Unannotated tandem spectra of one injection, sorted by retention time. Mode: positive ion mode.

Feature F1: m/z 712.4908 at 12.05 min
109.1050 = 1
135.1185 = 1
281.2542 = 1
283.2690 = 1
309.2863 = 17
310.2910 = 4
641.5266 = 4
642.5283 = 3
655.4550 = 1
677.4781 = 2
677.9774 = 1
686.8171 = 5
687.1508 = 7
687.4883 = 5
687.8275 = 2
710.9695 = 1
712.4902 = 100

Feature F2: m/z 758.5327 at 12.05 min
283.2737 = 2
309.2881 = 31
310.2902 = 8
690.4775 = 4
690.9867 = 4
691.4747 = 3
691.9906 = 3
723.5069 = 5
724.0200 = 3
755.0230 = 2
755.2609 = 3
755.5030 = 5
755.6136 = 3
755.7536 = 2
756.0174 = 2
756.5227 = 12
757.0198 = 13
758.5330 = 100

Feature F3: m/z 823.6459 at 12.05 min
255.2393 = 1
256.2417 = 1
309.2855 = 1
310.2903 = 1
690.9839 = 1
736.5164 = 1
737.0208 = 1
758.5229 = 1
759.0372 = 1
823.6470 = 100

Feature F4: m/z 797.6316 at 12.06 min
216.1447 = 2
255.2523 = 3
309.2882 = 5
690.4746 = 6
690.9765 = 2
712.4919 = 7
712.9905 = 6
713.4863 = 5
736.5181 = 5
737.0200 = 7
737.5242 = 3
794.5384 = 5
795.2934 = 5
795.5508 = 3
797.6328 = 100

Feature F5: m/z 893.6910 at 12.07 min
281.2553 = 2
282.2578 = 1
309.2868 = 2
310.2906 = 2
893.6910 = 100

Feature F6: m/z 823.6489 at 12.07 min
255.2375 = 1
309.2860 = 1
310.2911 = 1
823.6470 = 100

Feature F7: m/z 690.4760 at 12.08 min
309.2857 = 13
686.8177 = 36
687.1528 = 71
687.4850 = 59
687.8203 = 22
688.1564 = 10
688.4888 = 4
690.4766 = 100

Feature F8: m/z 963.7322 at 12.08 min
307.2705 = 3
308.2735 = 2
309.2867 = 3
310.2908 = 2
893.6877 = 1
959.7705 = 1
960.7894 = 1
963.7343 = 100

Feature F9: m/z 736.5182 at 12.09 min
291.2780 = 1
309.2302 = 1
309.2868 = 24
310.2944 = 4
424.2855 = 1
668.4622 = 1
668.9670 = 2
701.5004 = 3
702.0070 = 2
733.4987 = 3
734.0127 = 1
734.5024 = 9
735.0015 = 8
736.5198 = 100

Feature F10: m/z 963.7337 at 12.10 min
269.2532 = 1
307.2704 = 3
308.2722 = 1
309.2860 = 5
310.2889 = 2
311.2955 = 1
893.6883 = 1
959.7896 = 1
960.7873 = 1
963.7335 = 100

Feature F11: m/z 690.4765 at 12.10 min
309.2869 = 9
686.8188 = 53
687.1516 = 99
687.4868 = 100
687.8182 = 42
688.1523 = 16
688.4843 = 8
690.4761 = 58

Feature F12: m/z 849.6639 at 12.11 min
281.2545 = 1
282.2586 = 1
309.2863 = 1
310.2911 = 1
849.6625 = 100

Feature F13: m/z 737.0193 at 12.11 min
307.2639 = 7
309.2849 = 40
310.2918 = 7
668.4612 = 13
668.9658 = 11
669.9734 = 3
679.4677 = 4
701.4904 = 3
702.0004 = 3
718.9949 = 3
733.0132 = 3
733.5118 = 7
733.7515 = 4
734.4993 = 17
735.0062 = 11
735.5140 = 52
737.0211 = 100

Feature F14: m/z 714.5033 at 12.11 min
121.1008 = 1
265.2583 = 1
309.2860 = 17
310.2895 = 4
393.2209 = 1
428.9478 = 1
437.2467 = 1
679.4820 = 3
679.9869 = 2
680.9866 = 1
697.4910 = 1
711.4543 = 1
711.5562 = 1
712.4844 = 7
712.9919 = 4
714.5056 = 100

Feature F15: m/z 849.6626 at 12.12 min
281.2551 = 1
282.2574 = 1
309.2868 = 1
310.2897 = 1
849.6619 = 100

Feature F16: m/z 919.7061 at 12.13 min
307.2701 = 1
308.2731 = 1
309.2858 = 3
310.2898 = 2
919.7050 = 100

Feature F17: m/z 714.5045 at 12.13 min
247.2457 = 1
265.2608 = 1
281.2515 = 1
283.2701 = 1
309.2847 = 16
310.2892 = 5
311.2883 = 1
353.3134 = 1
646.4547 = 1
679.4777 = 2
679.9883 = 2
680.4870 = 1
697.4938 = 1
711.4612 = 1
711.5819 = 1
712.4919 = 8
712.9860 = 6
714.5050 = 100

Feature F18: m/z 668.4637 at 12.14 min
281.2561 = 6
283.2711 = 4
309.2877 = 9
310.2917 = 3
668.4622 = 100

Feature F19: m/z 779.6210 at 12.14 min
714.4998 = 1
715.0093 = 1
779.6187 = 100

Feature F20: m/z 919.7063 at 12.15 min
307.2704 = 2
308.2739 = 1
309.2856 = 3
310.2892 = 2
919.7056 = 100

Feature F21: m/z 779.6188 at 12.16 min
779.6187 = 100

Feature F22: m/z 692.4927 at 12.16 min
265.2586 = 1
307.2686 = 1
309.2851 = 17
310.2882 = 3
349.1879 = 1
393.2152 = 1
657.4293 = 1
657.4758 = 2
657.9702 = 1
658.4733 = 1
689.4877 = 1
690.4752 = 4
690.9791 = 4
692.4913 = 100

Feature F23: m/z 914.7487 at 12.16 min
307.2706 = 82
308.2736 = 16
309.2865 = 100
310.2891 = 18
914.7494 = 24

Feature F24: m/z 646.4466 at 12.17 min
309.2886 = 6
510.3508 = 2
643.4553 = 6
644.4606 = 6
646.4476 = 100

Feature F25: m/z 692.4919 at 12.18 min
135.1187 = 1
309.2859 = 17
310.2899 = 4
311.2899 = 1
393.2181 = 1
657.4666 = 2
657.9710 = 1
689.4628 = 1
690.4755 = 4
690.9766 = 3
692.4910 = 100

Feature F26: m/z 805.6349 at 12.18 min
282.2553 = 1
692.4927 = 1
805.6343 = 100

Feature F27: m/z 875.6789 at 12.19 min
307.2704 = 1
308.2745 = 1
309.2846 = 2
310.2871 = 1
873.6689 = 1
875.6782 = 100

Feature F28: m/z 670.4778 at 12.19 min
133.0876 = 1
265.2554 = 1
281.2555 = 1
283.2688 = 1
309.2846 = 10
310.2910 = 2
393.2236 = 1
635.4557 = 1
635.9578 = 1
667.4610 = 1
667.5720 = 1
667.7917 = 1
668.1331 = 1
668.4631 = 3
668.5197 = 1
668.9587 = 2
670.4776 = 100

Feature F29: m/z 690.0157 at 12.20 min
307.2740 = 4
309.2878 = 46
310.2881 = 13
393.2135 = 4
657.4716 = 8
658.4754 = 4
678.4551 = 3
686.4813 = 5
686.8182 = 76
687.1497 = 100
687.4860 = 81
687.8204 = 25
688.1603 = 15
688.4880 = 8

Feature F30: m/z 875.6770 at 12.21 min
307.2713 = 1
308.2727 = 1
309.2847 = 1
310.2879 = 1
875.6772 = 100

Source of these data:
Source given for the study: food metagenome
Instrument: maXis
Preparation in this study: Standard ethanol extraction of liquid foods; C18 reversed-phase UHPLC on a Bruker maXis Impact, positive polarity data-dependent MS/MS.
Method: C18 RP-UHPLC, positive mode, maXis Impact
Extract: ethanol
Study: GFOP - Food - Plate8 normalLQ
